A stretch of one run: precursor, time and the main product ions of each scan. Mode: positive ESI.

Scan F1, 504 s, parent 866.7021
184.0729   2,
579.5355   1,
632.6404   1,
654.6188   12,
725.5282   1,
749.5139   1,
778.6108   12,
784.5836   1,
807.5835   1,
807.5994   1,
807.6300   1,
808.5839   3,
808.7023   1,
810.5979   1,
837.6879   7,
838.6871   1,
863.9017   1,
866.7064   100

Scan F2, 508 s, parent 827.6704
184.0722   100,
768.6145   8,
798.1296   8,
798.6354   5,
809.7014   11

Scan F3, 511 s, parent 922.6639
654.6150   5,
778.6132   15,
837.6841   72,
922.6614   100

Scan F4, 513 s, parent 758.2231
147.0645   2,
149.0431   1,
184.0722   3,
207.0312   1,
221.0837   4,
266.9985   1,
281.0507   18,
295.1036   1,
299.0614   4,
326.9668   1,
341.0180   7,
355.0703   6,
359.0296   2,
415.0368   6,
429.0895   10,
503.1084   14,
758.2249   100

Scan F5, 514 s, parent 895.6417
654.6176   7,
778.6121   19,
810.6025   3,
837.6860   58,
895.6457   100

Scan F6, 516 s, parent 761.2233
184.0719   16,
185.0747   3,
207.0326   1,
221.0819   1,
222.0822   1,
281.0510   5,
282.0502   6,
283.0485   5,
284.0465   3,
299.0609   1,
300.0606   1,
301.0596   2,
326.9618   1,
335.2153   1,
341.0184   2,
342.0206   2,
343.0138   2,
344.0150   1,
355.0685   2,
356.0719   1,
357.0691   2,
358.0706   1,
416.0343   1,
417.0350   1,
418.0335   2,
429.0858   1,
430.0888   3,
431.0886   3,
432.0852   3,
503.1057   1,
504.1046   2,
505.1096   4,
506.1053   7,
703.5607   1,
729.6268   1,
761.2222   100

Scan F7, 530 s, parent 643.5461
275.2021   3,
341.3054   15,
342.3098   15,
367.3379   3,
369.3527   19,
608.5709   75,
626.5797   4,
643.5487   100

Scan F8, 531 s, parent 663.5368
327.0756   1,
383.1393   3,
439.2035   7,
495.2666   21,
526.8986   2,
543.9320   1,
551.3300   20,
603.9927   1,
607.3933   22,
631.6043   2,
645.6212   2,
663.5345   100

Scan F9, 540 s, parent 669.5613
147.1159   1,
161.1318   2,
283.2238   6,
301.2162   2,
301.2346   4,
367.3347   1,
369.3518   18,
669.5676   100

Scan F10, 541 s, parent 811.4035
184.0723   14,
185.0760   2,
628.5351   3,
685.5526   2,
709.3821   32,
752.5312   5,
811.4085   100

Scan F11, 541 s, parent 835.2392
184.0725   4,
221.0827   2,
222.0836   1,
223.0821   1,
281.0510   2,
282.0514   2,
283.0493   2,
284.0494   1,
300.0620   1,
344.0132   1,
355.0684   7,
356.0702   7,
357.0699   6,
358.0675   4,
416.0399   1,
417.0374   1,
418.0373   1,
429.0898   1,
430.0907   1,
431.0877   1,
432.0887   1,
504.1077   1,
505.1094   2,
506.1077   1,
578.1240   1,
580.1253   1,
652.6014   5,
709.3842   1,
715.4578   1,
775.4170   1,
776.5945   10,
776.6594   1,
800.6791   1,
818.2089   1,
832.5369   2,
835.2424   100

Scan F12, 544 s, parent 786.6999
88.1122   8,
184.0721   100,
685.5546   16,
699.5956   6,
786.7009   63

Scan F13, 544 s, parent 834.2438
184.0723   28,
221.0832   3,
281.0515   3,
282.0519   3,
283.0546   1,
341.0208   1,
355.0701   11,
356.0715   4,
357.0679   10,
417.0355   1,
429.0863   1,
431.0850   1,
503.1047   4,
505.1045   3,
577.1463   1,
650.5134   2,
651.5318   5,
774.4234   1,
775.5220   2,
775.5780   3,
799.6877   2,
816.6646   1,
817.6752   2,
834.2424   100

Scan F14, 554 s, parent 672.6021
135.1167   5,
147.1159   10,
149.1314   4,
161.1316   7,
243.2096   5,
285.2397   23,
286.2421   13,
303.2418   29,
304.2368   12,
304.2542   9,
367.3357   4,
368.3402   6,
369.3515   80,
370.3548   100,
654.5766   5,
664.6467   18

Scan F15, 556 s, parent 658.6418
360.3525   17,
640.6290   100,
658.6489   12

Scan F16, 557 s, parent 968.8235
124.9999   1,
184.0726   18,
185.0764   2,
684.5491   2,
686.5731   3,
689.5735   2,
690.5765   1,
892.7106   1,
908.4999   1,
908.6357   1,
968.8229   100

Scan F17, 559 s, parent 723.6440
59.0617   11,
88.1122   1,
399.2674   1,
452.2187   1,
495.2678   1,
551.3287   1,
607.3938   2,
625.5170   1,
636.6698   1,
663.4568   6,
663.6350   2,
665.6531   4,
681.6223   4,
705.6916   1,
706.4828   1,
706.5057   2,
706.6874   1,
723.6404   100

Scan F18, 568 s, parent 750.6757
88.0773   3,
88.1129   24,
256.2784   2,
295.2255   1,
321.2350   3,
369.3476   2,
477.3949   3,
479.4094   2,
493.4235   1,
494.4958   4,
507.4335   1,
508.5155   3,
512.5065   1,
521.4556   5,
522.5245   7,
540.5328   3,
563.5018   2,
649.5543   1,
663.4509   3,
683.6708   2,
689.5637   1,
689.5927   5,
690.5759   1,
691.2269   2,
701.6782   3,
703.5632   2,
715.5877   1,
732.7225   3,
732.7682   1,
750.6747   100

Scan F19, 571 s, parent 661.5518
293.2074   7,
301.1381   1,
369.3515   1,
524.8986   1,
583.5773   1,
597.5528   1,
601.5927   1,
601.7774   1,
601.9097   1,
629.6272   2,
643.6381   3,
659.4750   1,
661.5521   100

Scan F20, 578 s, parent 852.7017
184.0717   2,
337.2793   1,
339.2882   2,
507.4447   1,
522.5323   1,
531.4419   3,
533.4541   4,
595.4714   3,
609.4789   1,
609.4971   1,
623.5048   21,
669.6353   1,
762.4993   2,
774.5481   5,
792.5623   3,
792.7179   1,
793.6307   6,
817.6666   3,
834.5985   1,
835.6912   4,
852.7080   100

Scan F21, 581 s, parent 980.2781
147.0642   1,
207.0309   1,
221.0812   3,
281.0501   6,
295.1017   2,
299.0578   1,
341.0192   3,
355.0703   7,
415.0336   3,
429.0894   12,
503.1083   8,
665.5141   1,
920.4933   1,
920.5729   2,
947.7702   17,
963.2676   1,
980.2822   100

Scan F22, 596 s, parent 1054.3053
207.0367   1,
221.0830   2,
239.0935   1,
281.0526   5,
295.1039   2,
299.0612   1,
341.0186   2,
355.0692   15,
415.0377   2,
429.0875   5,
503.1092   6,
577.1267   3,
899.7167   11,
1037.2731   3,
1050.9108   1,
1054.2997   100

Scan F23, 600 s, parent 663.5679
295.2244   11,
369.3559   1,
383.1368   1,
439.2057   4,
495.2668   10,
526.8984   2,
543.9322   1,
551.3316   13,
603.9692   2,
607.3953   8,
607.4115   2,
621.4249   1,
661.4351   1,
663.5706   100

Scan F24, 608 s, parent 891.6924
563.5042   4,
577.5208   4,
578.5229   6,
609.6024   2,
833.5887   2,
873.8391   2,
874.7753   2,
879.7455   2,
891.6943   100

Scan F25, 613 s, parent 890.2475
575.5028   3,
595.4711   2,
597.4881   3,
621.4869   3,
872.8433   3,
877.7289   51,
890.2461   100

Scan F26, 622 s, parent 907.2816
287.2370   13,
313.2535   18,
339.2889   9,
577.5161   29,
599.5018   6,
603.5333   23,
613.8893   9,
618.8941   6,
621.4818   6,
625.5175   39,
647.5018   6,
651.5343   23,
889.7638   11,
903.7441   73,
904.8655   5,
907.2872   100

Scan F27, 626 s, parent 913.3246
592.5396   2,
601.5203   2,
607.8536   3,
608.8613   32,
609.8677   42,
610.8735   33,
611.8801   23,
612.8846   13,
613.8918   6,
913.3236   100

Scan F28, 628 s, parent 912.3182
203.1782   1,
269.2263   2,
287.2351   2,
327.2903   1,
339.2899   2,
565.5155   3,
589.5174   2,
591.5347   27,
603.5341   4,
606.8470   2,
607.8550   23,
608.8614   24,
609.8676   24,
610.8741   20,
611.5028   2,
611.8798   12,
612.8857   8,
613.5185   6,
613.8928   3,
623.4999   1,
625.5183   11,
627.5356   2,
639.5352   2,
895.7778   7,
905.7587   14,
909.3778   1,
912.3175   100

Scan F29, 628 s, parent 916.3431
610.8739   6,
611.8802   57,
612.8865   53,
613.8917   21,
614.8954   3,
916.3395   100

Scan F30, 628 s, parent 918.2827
612.8860   17,
613.8922   100,
614.8970   17

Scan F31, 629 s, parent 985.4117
88.1123   5,
613.8888   7,
634.8712   5,
923.3019   89,
985.4035   100

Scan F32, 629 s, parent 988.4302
88.0768   3,
88.1129   12,
89.1160   1,
906.7567   4,
925.5350   1,
928.3473   1,
928.5430   1,
928.7700   1,
930.7545   6,
953.6079   1,
953.8433   2,
958.2944   1,
971.8397   1,
971.9431   1,
988.4214   100

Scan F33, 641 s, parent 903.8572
601.5190   19,
602.5226   41,
603.5352   50,
604.5386   100,
605.5502   19,
606.5538   41,
885.8840   4,
886.7964   9

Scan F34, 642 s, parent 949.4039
301.1428   2,
612.8874   19,
613.8922   8,
643.9370   2,
644.9427   32,
645.9477   17,
646.9540   2,
665.6603   2,
923.7939   6,
931.9257   5,
949.4010   100

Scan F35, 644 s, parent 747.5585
135.1168   2,
147.1178   1,
161.1309   2,
184.0765   2,
203.1777   1,
219.2101   2,
243.2079   2,
287.2719   2,
319.1952   26,
337.2051   7,
369.3522   31,
379.2156   10,
379.3249   1,
747.5616   100

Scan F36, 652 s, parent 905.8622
603.5362   39,
604.5400   74,
605.5519   58,
606.5552   100,
607.5671   5,
608.5707   9

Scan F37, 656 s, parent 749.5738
147.1158   3,
161.1305   3,
175.1487   4,
189.1576   3,
257.2296   3,
259.2397   3,
287.2724   4,
305.2446   4,
305.2526   3,
321.2108   12,
369.3512   62,
369.3744   3,
381.2306   18,
399.2403   8,
462.3096   4,
673.5935   20,
689.5509   5,
732.7607   4,
749.5759   100

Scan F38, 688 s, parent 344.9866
104.9921   21,
149.0229   21,
155.0300   17,
180.9816   5,
229.1045   7,
262.9803   100,
285.1683   66,
303.1765   6,
328.0820   17,
328.2019   11,
344.9845   78

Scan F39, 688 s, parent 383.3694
81.0710   5,
109.1020   4,
119.0850   3,
135.1156   5,
147.1157   5,
149.1324   4,
161.1314   5,
175.1476   5,
217.1943   4,
229.1934   4,
301.1402   82,
301.2105   6,
301.2882   6,
302.1443   6,
383.3674   100

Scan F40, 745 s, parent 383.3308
301.1409   83,
301.2114   4,
302.1436   3,
383.3310   100

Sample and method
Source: Ovis aries
Dose: low
Material: plasma
Treatment: gestational BPA
Project: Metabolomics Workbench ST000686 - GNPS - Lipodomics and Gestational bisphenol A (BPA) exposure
